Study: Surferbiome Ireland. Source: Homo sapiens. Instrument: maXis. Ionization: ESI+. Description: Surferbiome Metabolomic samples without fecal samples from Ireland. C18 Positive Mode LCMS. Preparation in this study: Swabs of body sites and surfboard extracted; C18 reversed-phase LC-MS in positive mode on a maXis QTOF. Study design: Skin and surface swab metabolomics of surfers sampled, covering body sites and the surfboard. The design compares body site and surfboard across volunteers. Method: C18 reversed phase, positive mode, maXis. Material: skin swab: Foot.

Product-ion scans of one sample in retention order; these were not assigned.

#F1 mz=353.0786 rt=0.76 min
strong (>30%): 353.079
medium (5-30%): 121.102 167.101 173.152 211.098 245.842 251.122 265.999 277.885 303.906 311.030 326.815 328.978 336.860 337.188 343.013 346.187 351.212

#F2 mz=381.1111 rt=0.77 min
strong (>30%): 136.076 183.095 197.041 203.048 204.095 211.095 223.092 225.108 235.067 237.061 237.101 291.104 297.045 307.928 333.163 339.221 379.166 381.106

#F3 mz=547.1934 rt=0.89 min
strong (>30%): 337.105
medium (5-30%): 161.018 213.020 215.961 233.081 234.079 243.030 312.185 338.108 339.106 365.141
weak (<5%): 116.071 142.939 163.081 183.113 205.014 230.050 406.080

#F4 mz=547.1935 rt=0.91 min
strong (>30%): 337.105
medium (5-30%): 205.091 233.076 338.109 339.115 365.131
weak (<5%): 198.949 350.130

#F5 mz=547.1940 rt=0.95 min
strong (>30%): 337.105
medium (5-30%): 233.078 337.158 338.109 339.112

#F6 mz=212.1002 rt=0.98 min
strong (>30%): 105.033 149.059
medium (5-30%): 150.063 151.066 153.052 195.121
weak (<5%): 147.975

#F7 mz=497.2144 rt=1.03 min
strong (>30%): 337.104
medium (5-30%): 116.076 137.061 149.036 167.072 178.059 185.079 209.079 226.102 233.038 261.111 275.857 283.018 305.144 332.141 338.109 338.149 365.131

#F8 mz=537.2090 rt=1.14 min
strong (>30%): 225.107 337.104
medium (5-30%): 198.078 218.847 223.100 224.935 273.108 281.098 284.029 299.143 337.172 338.105 339.114 353.070 365.109 370.124 403.093 477.049

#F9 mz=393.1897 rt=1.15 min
strong (>30%): 233.078
medium (5-30%): 83.085 97.062 130.085 132.106 145.071 165.136 183.098 199.069 205.074 205.977 209.082 245.101 261.108 278.067 310.197 363.106 377.160

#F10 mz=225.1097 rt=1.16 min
strong (>30%): 225.108
medium (5-30%): 99.043 105.033 107.082 109.102 110.098 111.083 123.078 133.101 143.107 159.968 162.094 171.107 181.136 189.095 190.118 196.102 207.051

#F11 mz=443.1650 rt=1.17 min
strong (>30%): 233.080
medium (5-30%): 100.075 105.035 121.106 132.110 157.082 187.034 197.225 199.100 225.105 234.089 261.120 267.117 281.135 286.066 301.047 384.152 425.403

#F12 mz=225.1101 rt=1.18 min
strong (>30%): 225.110
medium (5-30%): 81.066 86.097 97.063 116.966 118.885 120.023 127.111 131.994 147.083 149.061 157.993 168.845 207.069 207.137 209.163 215.027 223.096

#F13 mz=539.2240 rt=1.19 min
strong (>30%): 225.107 337.103
medium (5-30%): 180.991 182.076 183.100 200.128 200.882 226.123 227.096 297.121 303.095 338.108 343.002 349.070 365.132 366.135 366.211 433.208

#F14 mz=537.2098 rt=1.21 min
strong (>30%): 337.106
medium (5-30%): 152.819 163.081 188.071 202.121 202.984 207.105 223.094 225.109 226.120 299.156 314.116 316.980 327.146 338.106 356.290 359.181 366.134

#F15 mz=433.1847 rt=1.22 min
strong (>30%): 184.005 207.117 223.043 223.092 225.113 226.120 233.079 233.132 245.005 255.126 257.095 261.108 273.052 275.085 283.082 329.094 360.056 395.135

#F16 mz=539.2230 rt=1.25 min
strong (>30%): 225.110 337.106 338.110
medium (5-30%): 149.058 181.042 187.878 227.126 256.751 268.117 319.153 336.379 339.103 341.274 365.135 377.094 380.150 387.103 423.262

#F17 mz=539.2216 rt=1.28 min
strong (>30%): 225.110 337.103 338.106
medium (5-30%): 149.057 177.055 223.102 225.072 262.236 267.054 297.128 315.124 317.001 332.021 333.160 341.260 366.148 372.047 379.096

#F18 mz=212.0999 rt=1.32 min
strong (>30%): 105.033 149.059
medium (5-30%): 150.061 165.054
weak (<5%): 89.061 104.906 107.039 113.025 118.061 153.092 169.015 169.075 195.115

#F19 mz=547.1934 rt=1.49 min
strong (>30%): 337.105
medium (5-30%): 233.076 327.125 338.110 365.130
weak (<5%): 187.116 234.087

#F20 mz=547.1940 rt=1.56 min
strong (>30%): 337.103
medium (5-30%): 233.078 338.110
weak (<5%): 337.160 364.160

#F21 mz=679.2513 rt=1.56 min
strong (>30%): 337.106 365.138
medium (5-30%): 150.065 161.920 201.878 267.061 310.953 317.058 319.060 333.207 335.057 338.108 343.153 366.138
weak (<5%): 379.162 406.156 465.141 475.101

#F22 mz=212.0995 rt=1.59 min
strong (>30%): 149.060
medium (5-30%): 105.034 106.037 150.063 193.089
weak (<5%): 75.974 76.923 94.948 96.052 137.022 138.106 149.017 155.073

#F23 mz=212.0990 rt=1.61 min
strong (>30%): 105.034 149.060
medium (5-30%): 106.039 150.062 151.068 193.948
weak (<5%): 85.029 90.060 99.057 125.060 139.077 153.095 159.064 170.120 171.105 172.924 179.070

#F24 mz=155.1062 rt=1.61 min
strong (>30%): 95.085 113.056 113.969 155.103
medium (5-30%): 91.053 95.051 99.046 104.114 109.067 109.099 113.840 114.097 119.084 127.087 127.109 136.954 138.094 144.834

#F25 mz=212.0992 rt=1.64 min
strong (>30%): 105.033 149.059
medium (5-30%): 106.038 140.046 149.090 150.062
weak (<5%): 114.071 131.091 153.050 153.089 167.036 200.046 206.122

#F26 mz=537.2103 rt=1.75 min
strong (>30%): 337.106
medium (5-30%): 155.066 221.088 223.126 225.109 226.111 244.019 267.116 287.321 297.107 325.104 326.079 338.112 338.155 339.107 365.131 366.127 447.141

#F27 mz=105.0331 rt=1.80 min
strong (>30%): 105.033
medium (5-30%): 95.049

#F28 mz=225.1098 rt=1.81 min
strong (>30%): 225.110
medium (5-30%): 93.071 109.101 123.080 141.964 143.103 149.017 149.056 149.093 164.082 168.040 171.037 177.053 207.099 207.139 208.114 209.081 209.153

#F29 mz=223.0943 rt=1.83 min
strong (>30%): 223.094
medium (5-30%): 91.053 99.046 119.084 120.082 127.076 143.103 147.116 183.092 193.055 204.135 204.170 205.086 213.084
weak (<5%): 107.070 126.975 166.121 178.120

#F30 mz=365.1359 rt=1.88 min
strong (>30%): 365.134
medium (5-30%): 86.098 95.053 121.099 168.078 202.045 202.084 205.086 221.088 225.114 237.089 283.814 319.167 327.081 331.167 345.096 346.220 363.174

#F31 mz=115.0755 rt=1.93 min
strong (>30%): 97.063 115.078
medium (5-30%): 86.109 93.038 98.069

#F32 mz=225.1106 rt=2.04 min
strong (>30%): 225.110
medium (5-30%): 95.105 119.087 124.080 133.104 144.113 167.073 169.083 178.054 179.110 192.034 192.070 196.063 204.087 207.003 207.080 207.109 209.117

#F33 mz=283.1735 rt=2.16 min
strong (>30%): 89.063 133.085 177.111 265.139 283.169
medium (5-30%): 81.036 95.047 125.058 139.073 151.092 153.054 161.069 166.059 187.111 193.093 209.118 211.994 237.061

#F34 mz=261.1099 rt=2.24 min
strong (>30%): 95.049 105.070 109.065 136.123 153.104 157.013 167.111 169.090 189.101 191.116 207.101 212.139 227.090 227.128 227.164 241.137 245.139 261.112

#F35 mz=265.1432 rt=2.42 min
strong (>30%): 95.049 111.041 159.083 175.112 193.083 193.118 209.117 229.128 229.142 247.129 265.141
medium (5-30%): 95.080 109.066 161.137 175.072 205.081 219.124 249.146

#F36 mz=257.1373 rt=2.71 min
strong (>30%): 257.136
medium (5-30%): 95.047 95.094 111.079 121.072 159.082 163.075 163.109 172.107 199.099 210.111 220.134 223.136 226.102 239.133 239.155 241.139 241.192

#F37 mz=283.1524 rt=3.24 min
strong (>30%): 283.151
medium (5-30%): 125.058 131.073 141.095 152.198 157.100 166.164 171.862 183.103 184.101 189.127 229.161 242.097 249.153 253.084 265.140 265.178 267.155

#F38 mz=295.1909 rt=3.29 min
strong (>30%): 86.061 109.066 124.086 125.091 133.065 133.108 151.036 163.077 173.136 180.097 207.174 211.130 229.044 261.132 277.180 279.122 293.176 295.191

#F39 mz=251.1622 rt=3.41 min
strong (>30%): 251.162
medium (5-30%): 123.080 139.077 151.121 153.090 160.051 173.139 192.081 202.059 215.148 217.189 227.105 230.038 230.071 233.164 235.176 240.098 243.144

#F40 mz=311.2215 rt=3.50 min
strong (>30%): 99.045 125.098 127.110 135.081 137.099 149.095 155.103 171.117 173.134 193.160 229.161 235.166 257.188 275.162 275.199 293.211 294.209 311.225

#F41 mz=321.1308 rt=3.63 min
strong (>30%): 321.130
medium (5-30%): 85.061 125.100 127.107 149.099 161.096 163.075 163.119 167.088 183.097 227.093 235.114 239.122 273.104 302.221 305.184 315.124 319.212

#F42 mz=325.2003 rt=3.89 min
strong (>30%): 85.066 105.069 114.092 121.063 123.081 125.093 127.111 137.135 139.075 175.144 177.089 193.119 289.177 290.186 291.194 307.151 307.190 308.192

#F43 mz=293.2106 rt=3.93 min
strong (>30%): 99.046 121.100 123.080 123.103 123.891 138.103 149.096 149.131 165.084 187.148 189.150 201.164 209.118 235.131 240.190 248.168 275.207 293.214

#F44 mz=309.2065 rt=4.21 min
strong (>30%): 99.041 109.065 135.078 183.098 213.174 227.166 291.206 293.213 309.203
medium (5-30%): 108.099 121.099 165.124 177.090 189.122 215.156 234.190 248.151 263.167

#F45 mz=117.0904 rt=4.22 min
strong (>30%): 99.087

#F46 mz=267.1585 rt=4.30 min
strong (>30%): 267.156
medium (5-30%): 101.911 124.113 151.075 154.055 167.106 168.112 170.082 177.111 208.140 209.114 215.076 231.167 247.128 249.150 251.125 251.163 251.202

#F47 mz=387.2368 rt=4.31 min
strong (>30%): 93.069 107.089 109.099 123.078 125.095 153.063 155.106 157.095 181.158 209.116 267.157 335.228 351.183 353.232 368.244 369.235 371.205 387.234

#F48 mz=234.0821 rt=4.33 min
strong (>30%): 121.102 177.091 234.084
medium (5-30%): 82.025 97.103 98.973 109.103 145.111 147.075 152.935 158.101 161.137 208.051 211.110 215.143 216.168 217.148 221.180

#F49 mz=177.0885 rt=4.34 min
strong (>30%): 106.033 122.060 137.061 142.091 147.044 147.063 157.080 159.099 177.087
medium (5-30%): 79.053 91.057 119.059

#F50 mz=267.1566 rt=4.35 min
strong (>30%): 267.157
medium (5-30%): 121.062 121.097 122.097 126.094 135.081 143.104 165.092 191.143 194.943 203.072 210.083 221.118 227.054 230.143 231.181 249.187 250.187

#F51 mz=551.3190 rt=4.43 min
strong (>30%): 118.086 184.076 531.304 549.299 551.319
medium (5-30%): 221.156 247.126 252.125 270.176 292.203 295.141 309.167 323.186 335.184 341.166 410.213 491.262 493.266

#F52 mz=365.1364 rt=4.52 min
strong (>30%): 365.136
medium (5-30%): 97.063 99.042 117.091 125.060 141.055 145.105 163.108 179.074 213.090 246.145 248.894 264.164 307.148 318.145 345.250 347.227 363.179

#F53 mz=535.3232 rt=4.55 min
strong (>30%): 533.305 535.323
medium (5-30%): 149.098 189.124 195.118 243.136 255.065 261.112 289.183 305.144 305.169 309.202 347.185 401.221 419.277 483.284 515.294 519.330

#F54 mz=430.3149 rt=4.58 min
strong (>30%): 125.096 359.261 377.267 395.280 396.283
medium (5-30%): 107.085 109.064 121.103 135.115 155.105 175.151 189.128 207.136 221.152 341.248 378.268 397.224 415.232

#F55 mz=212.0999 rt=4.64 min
strong (>30%): 105.034 149.060
medium (5-30%): 150.063 193.125 195.122
weak (<5%): 78.966 93.077 191.085 194.133 195.102

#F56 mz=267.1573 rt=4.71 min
strong (>30%): 267.159
medium (5-30%): 95.089 107.084 109.099 135.120 139.114 149.058 153.092 179.106 188.238 189.116 207.180 209.087 221.150 231.091 249.144 251.081 251.201

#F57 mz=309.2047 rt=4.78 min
strong (>30%): 99.045 110.106 122.014 125.092 127.111 133.101 143.088 171.113 197.024 223.162 245.182 257.188 273.191 275.200 279.132 291.193 293.199 307.182

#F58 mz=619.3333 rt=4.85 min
strong (>30%): 125.095 139.073 209.116 227.129 245.135 386.247 389.156 397.222 411.197 413.217 415.237 417.221 431.236 583.367 599.336 601.324 601.371 617.359

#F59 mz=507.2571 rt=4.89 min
strong (>30%): 261.111
medium (5-30%): 159.117 209.118 225.157 262.115 267.168 269.135 293.170 505.288
weak (<5%): 151.111 183.140 183.199 195.140 270.188 357.165 357.251 487.323 504.302

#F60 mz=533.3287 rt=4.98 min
strong (>30%): 97.101 99.044 133.101 151.109 167.109 184.071 215.129 227.127 261.113 262.117 293.204 369.223 495.329 497.309 513.263 515.313 518.316 531.284

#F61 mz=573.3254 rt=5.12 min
strong (>30%): 227.128 261.110 337.102 365.135
medium (5-30%): 123.080 155.109 163.109 189.113 228.132 243.122 245.139 262.115 385.225 413.216 521.340 537.343 555.312 571.326

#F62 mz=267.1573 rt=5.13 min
strong (>30%): 251.204 267.157
medium (5-30%): 97.065 107.049 119.085 123.112 125.060 135.044 135.113 145.093 155.108 174.100 203.182 209.117 213.128 215.184 221.112 249.121

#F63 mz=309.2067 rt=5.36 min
strong (>30%): 117.091 193.121 273.198 291.198 293.210
medium (5-30%): 85.064 118.074 149.131 175.085 179.143 181.873 211.072 213.049 215.138 251.167 256.175 275.184 301.682

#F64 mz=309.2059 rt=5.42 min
strong (>30%): 97.067 99.082 135.081 143.108 155.107 171.120 179.146 191.143 193.120 197.175 273.181 275.202 290.187 290.208 291.196 293.065 293.214 309.204

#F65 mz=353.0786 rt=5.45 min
strong (>30%): 353.079
medium (5-30%): 95.086 97.062 123.041 132.078 149.066 175.132 197.150 217.137 219.103 227.168 247.206 274.173 291.301 309.224 335.253 337.238 351.212

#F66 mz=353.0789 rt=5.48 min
strong (>30%): 167.103 351.206 353.077
medium (5-30%): 103.077 105.029 111.083 133.100 139.115 140.150 149.100 197.125 215.141 216.148 253.022 259.171 280.190 293.213 333.186

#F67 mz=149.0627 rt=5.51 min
strong (>30%): 105.034 149.062
weak (<5%): 106.037

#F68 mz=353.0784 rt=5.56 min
strong (>30%): 97.101 138.129 150.060 189.084 195.054 230.162 290.101 293.071 319.224 337.237 351.129 351.217 353.079
medium (5-30%): 154.092 175.138 235.244 294.144 333.196

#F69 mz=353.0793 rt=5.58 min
strong (>30%): 124.120 127.114 137.096 142.118 144.134 149.068 202.102 268.170 293.077 311.188 317.206 325.093 328.305 332.141 343.198 351.211 351.241 353.082

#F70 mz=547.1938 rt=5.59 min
strong (>30%): 337.104
medium (5-30%): 157.085 193.121 209.156 233.079 234.079 337.159 338.108 403.261 545.330 545.345
weak (<5%): 189.114 235.168 267.175 336.200 339.112 391.200 510.346

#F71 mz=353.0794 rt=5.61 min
strong (>30%): 93.073 96.089 109.116 134.832 139.115 147.114 149.054 187.154 193.135 221.109 222.154 225.073 232.147 261.225 290.206 322.243 351.249 353.080

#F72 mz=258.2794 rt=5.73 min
strong (>30%): 258.279
medium (5-30%): 83.045 95.047 95.082 98.069 119.082 121.102 127.078 137.059 137.094 147.117 159.112 179.108 203.179 211.201 221.190 223.135 225.147

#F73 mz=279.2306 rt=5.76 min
strong (>30%): 81.089 83.088 95.086 109.097 121.104 140.077 145.106 149.026 153.092 155.110 165.135 221.121 263.202 263.232 264.707 269.108 275.158 279.234

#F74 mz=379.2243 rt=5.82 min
strong (>30%): 175.016 193.026 249.088
medium (5-30%): 113.092 121.065 176.021 177.167 192.131 198.151 241.227 250.097 294.223 305.149 323.164 324.248 337.107 342.245 377.228
